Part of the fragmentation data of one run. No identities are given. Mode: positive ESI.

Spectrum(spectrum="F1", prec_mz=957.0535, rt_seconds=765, masses=[133.0865,221.1380,617.8597,727.9361,939.6889,957.0536], heights=[1,1,1,1,1,100])

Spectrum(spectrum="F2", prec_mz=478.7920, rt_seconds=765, masses=[102.0700,133.0854,177.1108,199.1251,221.1349,243.1512,265.1631,294.8450,309.1883,323.8659,382.8994,397.2408,411.9173,478.7918], heights=[2,3,3,2,2,8,4,2,2,4,1,2,2,100])

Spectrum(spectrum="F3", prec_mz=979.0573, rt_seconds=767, masses=[811.7045,976.7915,977.3249,979.0587], heights=[1,1,1,100])

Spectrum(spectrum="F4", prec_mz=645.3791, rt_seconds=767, masses=[117.0869,134.0873,166.0898,177.1095,199.1222,276.1511,331.2026,369.1191,389.8882,448.2755,565.9985,594.5370,630.6990,645.3790], heights=[1,1,1,1,1,2,1,1,1,1,1,1,1,100])

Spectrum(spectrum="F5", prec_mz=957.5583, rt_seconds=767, masses=[133.0859,177.1096,863.5287,957.5616], heights=[2,1,2,100])

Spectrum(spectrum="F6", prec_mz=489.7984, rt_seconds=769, masses=[133.0852,168.1046,177.1110,199.1274,221.1366,234.1516,243.1492,265.1622,280.1747,287.1790,353.2137,397.2395,456.2806,489.7988], heights=[4,3,3,5,2,2,4,4,2,2,2,2,2,100])

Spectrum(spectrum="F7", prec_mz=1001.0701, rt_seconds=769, masses=[972.6149,999.5312,1001.0696], heights=[1,1,100])

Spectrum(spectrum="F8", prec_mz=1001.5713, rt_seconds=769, masses=[676.6125,1001.5709], heights=[1,100])

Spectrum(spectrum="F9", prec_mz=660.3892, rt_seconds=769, masses=[89.0605,133.0844,155.0935,177.1106,210.1149,221.1460,222.1318,232.1304,243.1413,265.1688,276.1537,302.1762,408.2295,660.3875], heights=[2,3,1,1,1,1,1,2,1,1,2,1,1,100])

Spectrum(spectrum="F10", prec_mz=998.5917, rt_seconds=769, masses=[73.0627,479.2442,832.4048,927.0151,967.5457,968.0676,998.5908], heights=[1,1,1,2,1,1,100])

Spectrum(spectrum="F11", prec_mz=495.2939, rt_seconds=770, masses=[133.0840,177.1095,199.1262,243.1519,287.1736,301.8458,344.8902,369.9740,490.0484,490.3041,490.5507,490.8029,491.0479,495.2946], heights=[3,3,3,2,2,2,2,2,2,2,2,3,2,100])

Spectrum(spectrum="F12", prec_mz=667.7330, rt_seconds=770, masses=[89.0594,124.0794,133.0842,155.0961,177.1105,199.1276,221.1380,232.1258,235.7917,265.1635,353.2166,463.7773,665.4815,667.7354], heights=[4,2,3,2,3,2,2,1,1,2,1,2,1,100])

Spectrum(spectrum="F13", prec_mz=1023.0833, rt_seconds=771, masses=[913.8378,1023.0820], heights=[1,100])

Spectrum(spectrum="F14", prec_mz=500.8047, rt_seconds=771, masses=[89.0600,133.0864,190.1190,199.1268,221.1386,243.1511,265.1612,287.1806,309.1912,331.2019,419.7540,430.5052,463.2898,500.8043], heights=[4,5,2,2,5,2,3,1,2,1,1,1,1,100])

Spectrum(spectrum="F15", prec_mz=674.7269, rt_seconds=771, masses=[89.0559,177.1163,199.1165,210.1169,235.1472,243.1199,243.1523,244.1500,287.1445,430.2368,518.7614,616.3513,657.5909,674.7289], heights=[1,1,1,1,1,1,1,1,1,1,1,1,2,100])

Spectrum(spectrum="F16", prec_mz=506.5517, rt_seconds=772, masses=[102.0671,133.0865,178.1159,210.1176,221.1371,254.1410,265.1656,281.1612,301.8406,314.6920,316.8549,331.1923,336.6924,506.5512], heights=[2,3,2,2,5,3,4,2,2,2,2,2,2,100])

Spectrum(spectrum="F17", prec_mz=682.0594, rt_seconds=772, masses=[89.0594,133.0842,177.1141,178.1153,210.1151,320.1789,367.8652,514.6282,653.9116,666.3412,676.0238,676.5819,678.8370,682.0609], heights=[2,1,1,1,1,1,1,2,2,1,1,2,2,100])

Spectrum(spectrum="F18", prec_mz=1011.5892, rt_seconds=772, masses=[71.0478,82.8938,133.0854,309.1816,716.2707,988.2394,1009.4155,1009.5938,1011.5891], heights=[1,1,2,2,1,2,3,3,100])

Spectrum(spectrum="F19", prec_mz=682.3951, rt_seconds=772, masses=[89.0596,102.0680,133.0850,177.1120,265.1441,265.1606,309.1681,589.6416,651.3735,668.4448,673.9124,674.4822,680.0751,682.3999], heights=[2,3,2,2,3,2,2,1,2,2,2,2,2,100])

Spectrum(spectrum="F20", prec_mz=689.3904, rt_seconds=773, masses=[89.0607,133.0824,177.1110,201.1157,309.1871,482.2541,518.2905,581.3365,646.0611,679.7774,682.3759,684.5928,687.4868,689.3898], heights=[2,1,1,1,1,1,1,1,1,1,1,2,2,100])

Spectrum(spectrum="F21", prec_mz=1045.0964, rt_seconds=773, masses=[975.9934,1042.6433,1043.3282,1043.5356,1045.0967], heights=[1,1,1,1,100])

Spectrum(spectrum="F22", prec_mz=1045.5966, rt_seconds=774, masses=[821.8527,847.9126,925.4194,1045.5964], heights=[1,1,1,100])

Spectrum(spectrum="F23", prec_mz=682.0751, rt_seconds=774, masses=[89.0590,117.0920,133.0849,155.0955,177.1104,265.1647,484.2920,485.2928,529.3208,551.3397,615.3581,676.0432,679.8704,682.0759], heights=[2,2,2,2,1,2,1,2,2,1,1,1,2,100])

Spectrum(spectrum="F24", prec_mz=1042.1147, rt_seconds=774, masses=[117.0890,144.0719,843.1011,887.5247,1011.5831,1028.3774,1032.9141,1040.5009,1042.1147], heights=[1,1,1,1,1,2,1,1,100])

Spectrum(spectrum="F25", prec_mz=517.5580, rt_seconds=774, masses=[89.0593,166.0890,177.1100,199.1258,221.1393,232.1292,243.1471,287.1776,298.1692,325.6889,331.1937,353.2208,375.8900,517.5574], heights=[2,1,2,2,2,2,2,2,2,1,2,1,1,100])

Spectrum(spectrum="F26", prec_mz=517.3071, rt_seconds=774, masses=[89.0577,133.0857,177.1135,199.1208,221.1355,243.1528,254.1443,265.1651,309.1922,316.8478,331.1946,375.7232,512.3088,517.3074], heights=[3,2,2,2,1,2,2,3,3,2,2,1,2,100])

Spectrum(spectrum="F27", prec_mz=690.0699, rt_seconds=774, masses=[133.0853,146.0902,275.1474,276.1534,320.1777,397.2344,595.8771,629.2736,674.6974,675.0567,686.2993,687.5099,687.7967,690.0695], heights=[5,1,1,2,1,1,1,2,1,1,1,1,2,100])

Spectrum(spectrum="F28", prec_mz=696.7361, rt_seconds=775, masses=[89.0595,133.0853,144.0729,219.1225,265.1423,265.1655,287.1839,632.1738,647.6449,661.3843,674.1946,689.3876,693.0645,696.7381], heights=[2,2,1,2,2,2,2,2,2,1,2,2,2,100])

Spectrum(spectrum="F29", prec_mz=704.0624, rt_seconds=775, masses=[89.0589,131.0848,604.7126,615.3394,623.8813,683.0021,689.7151,698.6357,701.6426,702.1291,704.0646], heights=[2,1,1,1,1,2,1,1,2,2,100])

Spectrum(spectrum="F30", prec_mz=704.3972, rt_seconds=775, masses=[73.0281,295.8364,298.1749,635.1660,649.4984,659.4185,660.2266,660.7218,674.7122,683.1888,693.1570,699.6691,702.6533,704.3989], heights=[1,1,1,2,2,2,1,1,2,1,2,1,2,100])

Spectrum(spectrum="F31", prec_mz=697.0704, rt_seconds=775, masses=[89.0587,124.0783,133.0841,144.0789,155.0975,192.1001,199.1386,235.7928,243.1481,595.8627,646.2385,647.8314,689.4803,697.0785], heights=[5,1,2,2,2,1,1,2,1,2,2,2,2,100])

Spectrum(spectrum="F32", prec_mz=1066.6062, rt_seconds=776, masses=[834.1404,1035.1376,1066.6069], heights=[1,1,100])

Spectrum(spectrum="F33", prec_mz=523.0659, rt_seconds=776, masses=[89.0602,124.0828,133.0854,155.0996,199.1213,221.1395,243.1502,265.1618,280.1753,287.1772,323.8641,353.2120,499.9723,523.0681], heights=[5,1,3,1,2,4,4,5,2,1,2,2,1,100])

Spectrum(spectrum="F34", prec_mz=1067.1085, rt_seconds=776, masses=[645.6033,770.5660,796.7997,1030.4700,1067.1094], heights=[1,1,1,1,100])

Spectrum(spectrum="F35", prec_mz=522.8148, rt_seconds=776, masses=[89.0581,155.0979,168.1068,177.1103,199.1258,221.1388,243.1532,265.1640,287.1761,309.1898,353.7174,397.2462,441.2649,522.8168], heights=[2,2,1,4,3,2,5,3,1,3,1,1,2,100])

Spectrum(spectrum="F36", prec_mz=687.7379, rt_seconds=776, masses=[133.0838,144.0798,168.1043,177.1138,221.1303,443.9058,463.2718,528.2686,607.3109,667.4096,682.0681,682.3961,683.5566,687.7399], heights=[2,2,2,4,2,2,1,1,2,4,2,2,3,100])

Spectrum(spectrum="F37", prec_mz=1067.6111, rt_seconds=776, masses=[789.9426,1008.4478,1049.9423,1065.0604,1067.6106], heights=[1,1,1,1,100])

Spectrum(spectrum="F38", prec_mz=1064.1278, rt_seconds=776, masses=[67.0133,89.0588,188.0981,892.5192,919.2931,933.6598,1033.5957,1055.6056,1061.7296,1064.1262], heights=[1,1,1,1,1,1,2,1,1,100])

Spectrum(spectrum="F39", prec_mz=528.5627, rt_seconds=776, masses=[102.0673,133.0860,169.1051,177.1110,221.1373,243.1493,265.1603,287.8307,345.8703,358.9581,361.2148,376.2206,517.2837,528.5631], heights=[2,2,2,3,2,4,3,2,2,2,2,2,2,100])

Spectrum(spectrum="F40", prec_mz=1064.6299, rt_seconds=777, masses=[67.0156,89.0565,133.0844,309.1843,844.3999,1042.8998,1048.6528,1055.6328,1060.9526,1064.6304], heights=[1,1,1,1,1,1,1,1,1,100])

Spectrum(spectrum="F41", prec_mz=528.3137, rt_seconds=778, masses=[89.0593,124.0836,133.0868,177.1103,221.1389,243.1542,301.8398,441.2613,448.9390,463.2806,523.0771,523.5735,523.8161,528.3138], heights=[2,2,3,4,5,2,2,1,2,2,2,3,3,100])

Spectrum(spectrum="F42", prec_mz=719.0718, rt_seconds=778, masses=[89.0568,188.0990,232.1308,254.1390,616.3433,641.8456,661.0538,704.3885,710.0670,710.8657,716.5911,719.0719], heights=[1,1,1,1,1,1,1,1,1,1,1,100])

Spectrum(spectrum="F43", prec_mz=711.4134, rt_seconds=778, masses=[133.0849,177.1088,210.1160,221.1395,254.1417,265.1647,463.2855,621.1484,653.0480,657.1046,670.5795,708.2275,708.5094,711.4156], heights=[2,4,1,2,1,2,2,2,2,2,2,2,2,100])

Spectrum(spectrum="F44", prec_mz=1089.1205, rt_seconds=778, masses=[107.1471,476.7919,1049.2814,1086.5359,1089.1226], heights=[1,1,1,1,100])

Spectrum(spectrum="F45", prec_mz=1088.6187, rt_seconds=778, masses=[1005.4763,1084.4362,1086.7887,1088.6185], heights=[1,1,1,100])

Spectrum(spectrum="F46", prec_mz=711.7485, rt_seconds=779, masses=[89.0602,124.0805,133.0854,177.1095,188.1020,221.1375,250.8045,485.2924,668.9203,704.3433,707.3539,707.7645,708.6388,711.7548], heights=[2,2,2,1,1,2,2,2,2,2,2,2,2,100])

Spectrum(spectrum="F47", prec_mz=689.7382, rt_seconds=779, masses=[87.0428,89.0574,133.0830,166.0842,177.1118,199.1284,221.1375,254.1414,287.1698,296.7884,364.2026,507.8194,686.5647,689.7375], heights=[2,1,2,1,1,2,2,1,2,1,1,1,2,100])

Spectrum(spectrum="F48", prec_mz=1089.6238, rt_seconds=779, masses=[1088.3684,1089.0221,1089.1212,1089.3394,1089.5211,1089.6237,1089.9258,1090.1222], heights=[1,1,100,2,1,71,1,25])

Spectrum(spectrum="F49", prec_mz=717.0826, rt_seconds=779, masses=[210.1166,221.1322,601.3292,685.8648,696.6589,696.7379,697.7578,698.1215,704.1627,704.8315,713.7825,714.4460,714.5961,717.0827], heights=[2,2,2,1,2,2,1,2,2,2,2,2,2,100])

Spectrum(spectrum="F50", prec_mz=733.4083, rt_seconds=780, masses=[89.0601,133.0827,144.0748,258.1558,497.5489,498.0059,677.3746,689.0684,703.4578,713.0646,729.2291,730.1735,731.2701,733.4116], heights=[1,1,1,1,1,1,1,1,1,1,2,2,2,100])

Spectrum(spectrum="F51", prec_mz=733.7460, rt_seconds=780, masses=[257.8012,515.0834,611.3339,622.7521,718.6439,718.7239,723.8001,726.5407,730.7443,733.7449], heights=[1,1,1,2,1,1,2,2,2,100])

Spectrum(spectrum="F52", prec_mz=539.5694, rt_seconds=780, masses=[89.0606,133.0856,144.0800,155.1000,221.1368,243.1491,265.1648,287.1715,301.8461,331.1929,345.8725,413.9932,534.5463,539.5696], heights=[2,3,2,1,2,2,1,2,2,2,1,1,1,100])

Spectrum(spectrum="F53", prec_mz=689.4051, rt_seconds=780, masses=[73.0641,166.0880,254.1405,331.1872,364.7158,541.3109,561.1154,658.3506,665.2877,682.3374,685.1810,686.5148,687.6263,689.4042], heights=[1,2,1,1,2,2,2,2,2,1,2,2,2,100])

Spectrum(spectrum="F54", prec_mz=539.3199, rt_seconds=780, masses=[80.0521,89.0590,133.0852,144.0736,155.0959,177.1128,221.1367,236.1205,243.1479,287.1649,331.2044,534.3268,534.5343,539.3195], heights=[2,5,5,2,3,2,2,2,2,4,2,2,2,100])

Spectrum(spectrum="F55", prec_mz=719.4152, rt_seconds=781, masses=[89.0606,199.1246,221.1390,254.1400,301.8222,331.1941,581.7506,639.3729,640.8604,646.9897,670.7367,683.7324,717.1052,719.4133], heights=[4,1,2,2,2,1,2,1,2,2,2,1,2,100])

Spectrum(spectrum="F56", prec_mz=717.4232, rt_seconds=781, masses=[155.0942,221.1362,243.1489,250.8047,520.3203,681.7529,683.3906,696.7545,705.3307,708.6970,711.3941,711.7444,714.3035,717.4193], heights=[2,2,2,2,2,2,2,4,2,3,1,4,3,100])

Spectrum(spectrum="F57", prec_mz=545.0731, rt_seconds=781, masses=[89.0604,133.0836,166.0908,177.1105,199.1258,221.1371,243.1540,265.8090,353.2160,367.8744,375.2269,441.9280,518.3295,545.0773], heights=[2,5,2,3,2,4,3,1,1,1,1,2,2,100])

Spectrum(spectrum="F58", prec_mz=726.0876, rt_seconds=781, masses=[73.0653,102.0694,133.0856,177.1125,184.0582,221.1395,559.5715,639.0064,710.8500,719.0597,719.6289,720.4407,724.3389,726.0903], heights=[2,2,2,2,2,2,2,2,2,3,2,2,2,100])

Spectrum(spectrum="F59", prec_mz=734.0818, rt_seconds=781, masses=[89.0568,169.0803,177.1124,221.1371,595.1548,615.2946,619.6073,663.8310,685.6244,718.7420,718.9836,719.4038,734.0814], heights=[1,1,2,1,2,2,1,1,2,1,1,1,100])

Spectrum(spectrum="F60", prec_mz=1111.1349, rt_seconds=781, masses=[932.0360,1106.6034,1107.2272,1111.1342], heights=[1,1,1,100])

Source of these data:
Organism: Mus musculus
Mass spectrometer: 6545 Q-TOF LC/MS
Preparation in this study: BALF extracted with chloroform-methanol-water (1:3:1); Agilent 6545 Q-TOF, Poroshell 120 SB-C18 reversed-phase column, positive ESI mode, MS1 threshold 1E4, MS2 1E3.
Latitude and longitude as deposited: 40.00 N, 83.02 W
Treatment: ARDS, engineered EVs (IL4)
Extract: chloroform-methanol-water (1:3:1)
Material: bronchoalveolar lavage fluid
Health: ARDS
Dataset: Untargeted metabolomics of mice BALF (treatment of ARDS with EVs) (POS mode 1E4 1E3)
